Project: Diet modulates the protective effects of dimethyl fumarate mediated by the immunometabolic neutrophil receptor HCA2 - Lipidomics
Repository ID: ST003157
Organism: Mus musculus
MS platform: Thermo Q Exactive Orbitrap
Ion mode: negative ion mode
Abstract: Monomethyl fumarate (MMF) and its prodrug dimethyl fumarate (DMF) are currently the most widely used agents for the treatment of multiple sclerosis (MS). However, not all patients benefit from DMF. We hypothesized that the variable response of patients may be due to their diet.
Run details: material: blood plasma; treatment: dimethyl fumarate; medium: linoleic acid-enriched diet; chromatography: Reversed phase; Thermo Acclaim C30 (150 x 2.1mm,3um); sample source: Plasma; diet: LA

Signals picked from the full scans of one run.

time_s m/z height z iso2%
1305 497.139 7.6e4 1 -
1305 565.126 7.1e4 - -
1305 928.837 6.4e4 - -
1305 633.115 6.3e4 - -
1305 616.930 6.0e4 - -
1305 429.151 5.9e4 1 -
1305 592.886 5.8e4 - -
1305 1622.215 5.6e4 1 68
1305 874.866 5.5e4 - -
1305 782.833 5.4e4 - -
1305 660.873 5.3e4 - -
1305 564.937 4.6e4 - -
1305 701.102 4.6e4 - -
1305 996.825 4.4e4 - -
1305 524.898 4.4e4 - -
1305 942.853 4.1e4 - -
1305 512.879 4.0e4 - -
1305 684.918 3.8e4 - -
1305 632.925 3.8e4 - -
1308 578.870 1.8e5 - -
1308 580.867 5.3e4 - -
1308 728.861 4.5e4 - -
1308 1060.987 4.3e4 1 -
1314 1048.987 4.9e4 1 25
1314 1004.959 3.9e4 1 -
1319 1018.977 6.0e4 1 -
1322 1063.003 6.9e4 1 -
1322 1622.292 3.9e4 1 65
1325 378.154 7.6e4 1 -
1325 429.152 5.7e4 - -
1328 646.859 3.3e5 1 34
1328 578.871 3.1e5 1 33
1328 510.883 2.0e5 1 40
1328 384.936 1.5e5 - -
1328 605.890 1.5e5 1 -
1328 673.878 1.3e5 1 -
1328 660.875 1.2e5 - -
1328 592.887 1.2e5 - -
1328 537.902 1.2e5 - -
1328 616.931 9.6e4 - -
1328 632.927 8.9e4 - -
1328 701.103 8.7e4 1 -
1328 565.127 8.6e4 1 -
1328 633.115 8.2e4 1 -
1328 497.139 7.5e4 1 -
1328 769.091 7.4e4 1 -
1328 564.938 7.3e4 - -
1328 524.899 6.9e4 - -
1328 730.860 5.9e4 - -
1328 442.895 5.6e4 - -
1328 712.892 4.7e4 - -
1328 568.842 4.7e4 - -
1328 562.899 4.5e4 - -
1328 595.862 4.3e4 - -
1328 469.914 4.3e4 - -
1328 1077.020 4.2e4 1 -
1328 496.951 4.1e4 - -
1331 826.585 1.1e5 1 -
1331 816.555 1.1e5 1 -
1331 658.396 1.1e5 - -
1331 742.491 1.0e5 - -
1331 784.832 9.5e4 - -
1331 700.915 8.4e4 1 -
1331 788.523 7.8e4 - -
1331 1068.798 6.2e4 - -
1331 929.845 6.2e4 - -
1331 706.428 5.4e4 - -
1331 836.891 5.2e4 - -
1331 891.859 4.9e4 - -
1331 848.867 4.7e4 - -
1331 771.525 4.5e4 - -
1331 826.859 4.4e4 - -
1331 780.880 4.1e4 - -
1331 799.824 3.8e4 - -
1331 934.826 3.7e4 - -
1334 932.826 1.0e5 - -
1334 1000.813 8.7e4 1 45
1334 1122.769 5.6e4 - -
1334 714.930 5.2e4 - -
1334 1013.817 4.6e4 1 -
1334 959.848 4.4e4 - -
1334 918.892 4.3e4 - -
1334 908.783 3.8e4 - -
1334 1041.043 3.8e4 - -
1337 864.838 1.2e5 - -
1337 986.796 1.2e5 1 41
1337 945.829 7.1e4 1 -
1337 877.841 6.9e4 1 -
1337 1136.787 5.6e4 - -
1337 973.054 5.5e4 - -
1337 875.873 5.1e4 - -
1337 840.794 4.8e4 - -
1337 970.829 4.3e4 - -
1337 1091.036 4.2e4 - -
1337 894.846 4.1e4 - -
1337 663.850 3.9e4 - -
1337 986.881 3.9e4 - -
1339 714.847 3.3e5 - -
1339 782.835 2.4e5 1 -
1339 918.810 1.5e5 - -
1339 728.862 1.4e5 1 -
1339 316.948 1.4e5 - -
1339 741.866 1.1e5 1 -
1339 716.845 9.9e4 - -
1339 809.854 9.3e4 - -
1339 837.078 7.2e4 - -
1339 766.863 7.1e4 1 -
1339 630.888 7.0e4 - -
1339 768.903 7.0e4 - -
1339 861.857 7.0e4 - -
1339 619.906 6.4e4 - -
1339 636.830 6.0e4 - -
1339 902.839 5.9e4 1 -
1339 704.819 5.8e4 - -
1339 548.943 5.6e4 - -
1339 755.882 5.5e4 - -
1339 758.871 5.5e4 - -
1339 687.894 5.4e4 - -
1339 850.905 5.4e4 - -
1339 772.807 5.4e4 - -
1339 782.916 5.1e4 - -
1339 904.879 5.1e4 1 -
1339 823.871 5.0e4 - -
1339 438.099 4.7e4 - -
1339 1027.836 4.5e4 - -
1339 690.885 4.3e4 - -
1339 646.942 4.2e4 - -
1339 1204.775 4.0e4 - -
1339 774.803 3.9e4 - -
1339 706.816 3.7e4 - -
1339 972.868 3.7e4 - -
1342 850.822 1.9e5 1 40
1342 796.850 1.4e5 1 39
1342 1054.784 8.1e4 1 -
1342 698.875 7.0e4 1 -
1342 905.067 6.1e4 - -
1342 834.851 5.8e4 - -
1342 311.203 5.5e4 - -
1342 920.807 5.3e4 - -
1342 866.837 4.5e4 - -
1342 1190.759 4.2e4 1 -
1342 916.855 3.9e4 - -
1342 731.837 3.7e4 - -
1345 701.722 4.9e4 1 -
1348 844.587 5.8e4 - -
1359 1375.207 3.8e4 1 48
1360 459.328 6.5e4 - -
1368 686.428 2.1e5 1 -
1368 704.431 1.9e5 - -
1368 648.368 1.6e5 1 41
1368 732.462 1.4e5 1 -
1368 658.396 1.4e5 - -
1368 742.491 1.3e5 - -
1368 677.402 1.2e5 - -
1368 678.396 1.1e5 1 -
1368 872.619 1.1e5 1 51
1368 770.522 9.2e4 - -
1368 666.370 8.7e4 - -
1368 816.556 7.5e4 - -
1368 694.402 7.5e4 1 -
1368 706.429 7.4e4 - -
1368 882.648 7.3e4 1 -
1368 844.588 6.6e4 - -
1368 798.554 6.6e4 - -
1368 900.651 6.4e4 1 51
1368 668.368 6.1e4 - -
1368 854.618 5.8e4 - -
1368 638.339 5.7e4 - -
1368 910.679 4.9e4 1 -
1368 1182.964 4.9e4 - -
1368 690.451 4.8e4 - -
1368 728.512 4.4e4 - -
1368 1333.148 4.4e4 1 62
1368 750.464 4.4e4 - -
1368 640.336 4.0e4 - -
1368 672.413 4.0e4 - -
1368 1305.117 4.0e4 1 54
1368 1361.176 3.9e4 1 57
1400 830.598 4.1e4 - -
1417 928.681 4.9e4 1 -
1417 1239.025 4.8e4 - -
1417 718.482 4.6e4 - -
1417 672.446 4.1e4 - -
1422 679.398 4.2e4 - -
1422 789.527 4.1e4 - -
1422 1128.899 3.8e4 - -
1422 938.709 3.8e4 1 -
1424 687.430 1.1e5 - -
1424 666.369 8.4e4 1 -
1424 649.370 6.5e4 - -
1424 734.459 6.0e4 - -
1424 733.464 5.9e4 - -
1424 1278.085 4.4e4 - -
1424 1250.053 4.0e4 - -
1438 714.458 1.9e5 - -
1438 658.396 1.6e5 1 -
1438 732.461 1.5e5 1 -
1438 677.401 1.3e5 - -
1438 760.492 1.0e5 1 -
1438 705.433 9.6e4 - -
